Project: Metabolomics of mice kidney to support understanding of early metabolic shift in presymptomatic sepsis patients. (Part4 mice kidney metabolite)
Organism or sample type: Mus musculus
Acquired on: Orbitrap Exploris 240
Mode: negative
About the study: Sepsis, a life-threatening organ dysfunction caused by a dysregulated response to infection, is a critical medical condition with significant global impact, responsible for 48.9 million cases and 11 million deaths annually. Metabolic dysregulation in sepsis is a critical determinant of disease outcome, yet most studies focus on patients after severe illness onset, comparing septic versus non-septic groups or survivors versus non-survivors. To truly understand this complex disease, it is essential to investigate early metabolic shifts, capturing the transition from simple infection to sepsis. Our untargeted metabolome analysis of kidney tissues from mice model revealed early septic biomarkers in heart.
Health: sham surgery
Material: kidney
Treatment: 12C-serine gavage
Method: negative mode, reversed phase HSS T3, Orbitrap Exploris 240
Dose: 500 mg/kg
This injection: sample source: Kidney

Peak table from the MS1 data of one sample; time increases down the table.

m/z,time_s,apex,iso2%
369.877,859,5.3e4,-
201.867,864,4.0e5,-
230.869,864,3.9e5,-
199.851,864,3.8e5,-
525.808,864,3.0e5,-
259.872,864,2.9e5,-
229.862,864,2.7e5,-
114.949,864,2.5e5,-
235.827,864,2.4e5,-
158.939,864,2.4e5,-
350.858,864,2.1e5,-
142.929,864,2.1e5,-
202.929,864,1.7e5,-
597.791,864,1.5e5,-
583.811,864,1.2e5,-
227.796,864,1.1e5,-
219.833,864,8.8e4,-
99.962,864,8.5e4,-
102.938,864,8.2e4,-
465.166,864,4.9e4,-
473.191,865,6.5e4,-
464.164,866,2.1e5,-
466.160,866,7.3e4,-
480.180,866,5.0e4,-
425.170,867,3.8e5,-
383.190,867,2.7e5,-
402.163,867,2.3e5,34
410.198,867,6.2e4,-
428.187,867,5.1e4,-
355.158,867,4.9e4,-
454.135,867,1.3e5,-
446.103,867,6.7e4,-
712.458,867,4.9e4,-
450.184,868,1.1e5,40
456.132,868,8.9e4,-
470.198,868,7.6e4,-
487.170,868,5.7e4,-
445.239,868,5.4e4,-
575.125,868,5.2e4,-
474.192,868,3.2e5,-
460.213,868,1.7e5,-
444.106,868,7.3e4,-
440.155,868,5.8e4,-
633.166,870,5.6e4,-
274.859,873,5.1e4,-
489.826,874,5.4e4,-
500.785,878,5.0e4,-
304.915,881,6.7e4,-
353.849,881,4.7e4,-
92.920,882,5.4e4,-
297.864,884,5.5e4,-
306.924,884,5.0e4,-
604.792,887,4.8e4,-
223.901,890,1.2e5,-
322.889,894,4.8e4,-
660.710,896,7.8e4,-
201.859,896,5.8e4,-
